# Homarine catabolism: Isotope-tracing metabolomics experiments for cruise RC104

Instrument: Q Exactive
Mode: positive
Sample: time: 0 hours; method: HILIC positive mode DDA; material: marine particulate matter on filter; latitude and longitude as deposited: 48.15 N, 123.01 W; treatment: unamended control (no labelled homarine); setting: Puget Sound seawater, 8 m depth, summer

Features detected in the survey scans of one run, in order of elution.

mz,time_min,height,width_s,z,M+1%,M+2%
300.904,24.52,2.2e4,22,-,-,-
180.073,24.52,1.8e4,38,-,-,-
328.904,24.52,1.6e4,6,-,-,-
97.040,24.52,1.5e4,42,-,-,-
283.954,24.52,1.5e4,24,-,-,-
221.987,24.52,1.4e4,21,-,-,-
104.090,24.52,1.3e4,26,-,-,-
126.066,24.52,1.3e4,23,-,-,-
199.996,24.52,9.5e3,14,-,-,-
288.924,24.55,3.3e4,22,1,32,-
368.896,24.55,1.7e4,10,-,-,-
304.902,24.55,1.6e4,15,-,-,-
103.551,24.55,1.4e4,42,-,-,-
214.902,24.57,1.9e4,35,-,-,-
236.897,24.57,1.7e4,15,-,-,-
114.105,24.57,1.4e4,17,-,-,-
194.940,24.57,1.3e4,10,-,-,-
223.096,24.57,1.2e4,38,-,-,-
198.962,24.57,1.1e4,16,-,-,-
178.963,24.59,3.3e4,21,-,-,-
196.973,24.59,2.7e4,19,-,-,-
141.138,24.59,2.2e4,19,-,-,-
139.098,24.59,2.1e4,34,-,-,-
221.920,24.59,1.6e4,16,-,-,-
98.060,24.59,1.5e4,8,-,-,-
614.784,24.59,1.3e4,7,-,-,-
230.084,24.59,1.2e4,8,-,-,-
262.909,24.59,9.7e3,12,-,-,-
124.011,24.59,8.9e3,8,-,-,-
114.968,24.61,2.6e4,23,-,-,-
78.956,24.61,2.5e4,23,-,-,-
165.064,24.61,2.4e4,6,-,-,-
89.080,24.61,1.6e4,126,-,-,-
102.067,24.61,1.6e4,39,-,-,-
264.909,24.61,1.1e4,17,-,-,-
261.946,24.63,2.7e4,26,-,-,-
351.899,24.63,1.7e4,12,-,-,-
101.035,24.63,1.7e4,69,-,-,-
222.917,24.63,1.4e4,20,-,-,-
550.825,24.63,1.4e4,6,-,-,-
91.055,24.63,1.4e4,11,-,-,-
91.051,24.63,1.1e4,16,-,-,-
100.988,24.63,1.1e4,11,-,-,-
204.942,24.63,9.3e3,11,-,-,-
436.845,24.64,1.5e4,17,-,-,-
213.281,24.66,2.8e4,23,-,-,-
141.996,24.66,2.8e4,22,-,-,-
166.013,24.66,2.1e4,11,-,-,-
142.014,24.66,2.1e4,14,-,-,-
139.963,24.66,1.8e4,17,-,-,-
123.055,24.66,1.4e4,29,-,-,-
302.869,24.66,1.4e4,11,-,-,-
138.987,24.66,1.2e4,10,-,-,-
175.053,24.68,2.6e4,37,-,-,-
100.051,24.68,2.3e4,8,-,-,-
92.542,24.68,1.4e4,25,-,-,-
246.932,24.71,2.6e4,26,-,-,-
232.116,24.71,2.2e4,42,-,-,-
352.896,24.71,1.8e4,14,-,-,-
199.169,24.71,1.7e4,20,-,-,-
156.149,24.72,2.6e4,11,-,-,-
294.912,24.72,1.8e4,7,-,-,-
155.994,24.72,1.6e4,8,-,-,-
127.073,24.72,1.4e4,32,-,-,-
95.546,24.74,3.6e4,15,-,-,-
164.033,24.74,2.9e4,21,-,-,-
170.027,24.74,2.4e4,86,-,-,-
245.935,24.74,2.1e4,25,-,-,-
144.900,24.74,1.7e4,8,-,-,-
102.536,24.75,2.9e4,18,-,-,-
286.924,24.75,2.8e4,23,-,-,-
166.922,24.75,2.7e4,8,-,-,-
482.842,24.75,2.7e4,19,-,-,-
304.248,24.75,2.3e4,17,-,-,-
111.056,24.75,2.2e4,73,-,-,-
64.987,24.75,2.2e4,9,-,-,-
167.009,24.75,1.9e4,10,-,-,-
214.032,24.75,1.5e4,54,-,-,-
131.118,24.77,3.0e4,78,-,-,-
458.827,24.77,2.5e4,20,-,-,-
229.072,24.77,2.0e4,65,-,-,-
112.062,24.79,2.2e4,17,-,-,-
285.927,24.81,3.2e4,21,-,-,-
71.030,24.81,2.5e4,12,-,-,-
105.066,24.81,2.3e4,9,-,-,-
232.113,24.81,2.2e4,41,-,-,-
128.082,24.83,3.6e4,11,-,-,-
116.082,24.83,3.5e4,39,-,-,-
391.865,24.83,3.2e4,16,-,-,-
524.811,24.83,3.0e4,8,-,-,-
205.935,24.83,2.8e4,12,-,-,-
180.989,24.84,2.7e4,14,-,-,-
109.076,24.84,2.4e4,11,-,-,-
165.030,24.87,3.0e4,28,-,-,-
62.974,24.87,2.6e4,7,-,-,-
107.071,24.89,2.6e4,31,-,-,-
163.996,24.90,3.4e4,16,-,-,-
310.906,24.92,2.8e4,16,-,-,-
